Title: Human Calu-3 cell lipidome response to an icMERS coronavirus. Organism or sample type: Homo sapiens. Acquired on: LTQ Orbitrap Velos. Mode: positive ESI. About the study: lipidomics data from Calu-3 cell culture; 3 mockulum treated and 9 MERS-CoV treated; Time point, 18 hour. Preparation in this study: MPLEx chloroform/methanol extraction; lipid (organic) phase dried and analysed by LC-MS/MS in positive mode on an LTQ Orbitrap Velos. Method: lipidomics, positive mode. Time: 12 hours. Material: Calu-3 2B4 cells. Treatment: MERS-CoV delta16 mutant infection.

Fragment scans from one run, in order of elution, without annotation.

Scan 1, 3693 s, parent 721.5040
704.685 3
703.694 15
702.803 6
685.691 3
663.671 3
661.525 4
606.704 3
597.659 4
580.666 25
579.654 4
311.299 3
297.328 2
185.058 10
183.983 100

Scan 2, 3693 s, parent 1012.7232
1012.728 100
852.683 3
851.678 10
850.674 20
646.379 1

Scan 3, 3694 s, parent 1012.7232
851.839 23
850.858 100

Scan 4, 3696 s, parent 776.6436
776.638 7
733.567 3
652.682 26
635.617 3
185.954 4
184.964 20
183.990 100

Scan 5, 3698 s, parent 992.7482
975.964 48
974.911 100
956.667 12
939.977 17
934.687 12
933.823 19
933.013 15
874.870 9
838.755 10
833.692 12
830.609 14
810.778 16
731.234 19
701.694 9
650.808 11
649.699 10
528.485 10
388.103 11

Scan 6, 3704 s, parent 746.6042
728.732 10
727.738 2
703.525 3
605.645 79
408.332 3
407.326 5
406.390 3
394.358 5
393.343 8
392.324 6
380.316 4
379.316 9
378.325 6
368.326 2
365.262 3
364.297 3
354.326 2
184.004 100

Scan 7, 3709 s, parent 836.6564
777.692 100
776.729 26
695.778 6
653.698 7
651.614 13

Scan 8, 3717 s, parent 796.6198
738.546 5
737.546 17
655.563 5
633.582 10
613.554 9
591.572 17
282.279 4
264.269 58
252.269 11
250.253 32
238.253 6
185.077 5
184.073 100
164.008 13
146.982 83
125.000 5
120.966 14
95.085 5

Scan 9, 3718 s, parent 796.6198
753.603 7
738.358 3
737.639 100
737.014 15
655.694 7
634.708 6
616.678 14
613.672 2
591.672 2
184.017 3

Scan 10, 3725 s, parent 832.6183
814.723 18
789.680 4
773.672 3
691.680 4
633.692 3
474.482 100
472.462 9
446.448 40
420.429 5
413.458 2
387.344 9
359.323 15
184.030 4

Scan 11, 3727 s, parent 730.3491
730.357 100
659.027 28
619.144 32
521.182 21
421.974 23
387.088 22
314.864 23
237.999 21
190.919 26
184.073 36

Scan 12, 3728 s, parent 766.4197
723.529 16
707.498 11
668.474 23
641.608 4
625.559 6
603.578 5
323.350 8
322.347 9
295.319 7
294.315 10
279.268 5
185.077 4
184.073 100
164.008 22
146.982 18
121.101 4
120.966 16
95.085 4

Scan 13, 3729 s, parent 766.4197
749.726 4
748.682 5
747.761 3
723.678 100
723.038 4
707.626 75
706.759 4
668.563 37
643.768 3
642.688 5
641.749 14
625.600 23
619.709 3
603.813 3
428.460 4
406.420 6
322.372 3
184.026 18

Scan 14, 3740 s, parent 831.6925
831.703 6
813.722 37
788.619 36
787.634 10
708.765 3
707.723 3
690.656 6
669.721 7
668.758 2
414.290 3
183.962 100

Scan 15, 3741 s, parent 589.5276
573.510 5
572.583 23
571.556 100
553.755 5
545.586 4
543.637 4
531.500 14
530.476 5
529.498 16
515.383 5
501.450 4
441.297 3
337.414 7
309.223 4
307.339 19
290.160 5
289.231 10
279.268 4

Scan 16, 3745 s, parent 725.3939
708.381 31
707.777 8
706.859 5
681.593 2
666.419 5
627.724 3
365.375 4
364.307 5
362.335 2
351.327 100
339.986 28
333.331 28

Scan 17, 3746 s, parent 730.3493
712.654 15
711.842 3
392.322 100
390.289 2
367.303 7
364.285 17
339.291 24

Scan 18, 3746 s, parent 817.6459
799.676 7
774.710 5
758.683 4
655.707 64
654.728 12
632.648 7
186.009 3
184.975 16
183.973 100

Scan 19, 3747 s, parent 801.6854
784.762 11
783.773 5
759.579 10
661.683 7
660.715 2
184.998 11
183.990 100

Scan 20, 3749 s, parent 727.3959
710.560 53
709.844 99
709.058 28
684.621 13
683.788 23
669.739 43
668.602 100
667.543 46
629.708 16
586.735 12
552.630 15
453.536 23
365.317 17
364.314 26
351.378 76
342.227 11
341.236 17
340.190 17

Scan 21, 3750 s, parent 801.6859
783.683 14
660.650 32
659.721 4
184.949 3
183.976 100

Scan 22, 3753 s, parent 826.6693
808.826 3
767.692 14
766.716 7
728.771 2
725.640 11
685.744 100
684.844 5
683.841 2
641.740 2
627.654 34
221.975 5
184.970 2
184.018 71

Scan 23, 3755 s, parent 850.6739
850.674 100
667.622 1
185.077 3
184.074 60
125.000 2

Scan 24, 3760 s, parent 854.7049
811.551 5
795.609 9
691.633 5
671.614 100
670.610 15
631.625 3
487.337 3
486.328 4
186.077 5
185.990 3
185.077 16
184.073 100
167.980 7
146.982 9
125.000 8
120.966 4
104.107 3

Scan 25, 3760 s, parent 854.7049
836.822 6
811.553 8
796.649 5
795.676 100
794.654 10
713.665 3
671.688 3
655.639 10
183.979 6

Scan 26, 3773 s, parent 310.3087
310.384 1
310.368 1
310.340 11
310.309 100
310.251 1
310.235 1
310.218 1
310.202 1
310.186 1
310.169 1
309.386 1
309.327 85
309.255 1
309.238 1

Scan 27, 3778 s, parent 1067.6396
1012.581 5
1011.582 16
956.518 26
955.518 96
900.458 26
899.456 100
844.396 20
843.393 83
788.335 4
787.330 17

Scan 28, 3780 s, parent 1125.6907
1109.010 10
1107.926 64
1106.970 43
1091.043 10
1081.950 7
1076.453 10
1067.692 100
1066.032 19
1063.472 13
1001.017 7
993.745 7
955.103 8
937.176 6
922.941 6
894.050 5
853.554 7
603.521 8
541.411 6

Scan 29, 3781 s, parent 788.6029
770.797 3
769.732 3
733.357 3
732.364 13
731.336 9
647.667 53
603.619 11
184.878 3
184.010 100

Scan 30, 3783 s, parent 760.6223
742.730 18
741.771 7
619.685 100
422.392 19
421.398 34
420.385 21
397.435 6
396.422 8
394.356 10
393.370 21
392.365 17
368.395 6
366.316 8
365.339 19
364.322 16
340.347 7
339.338 5
184.033 38
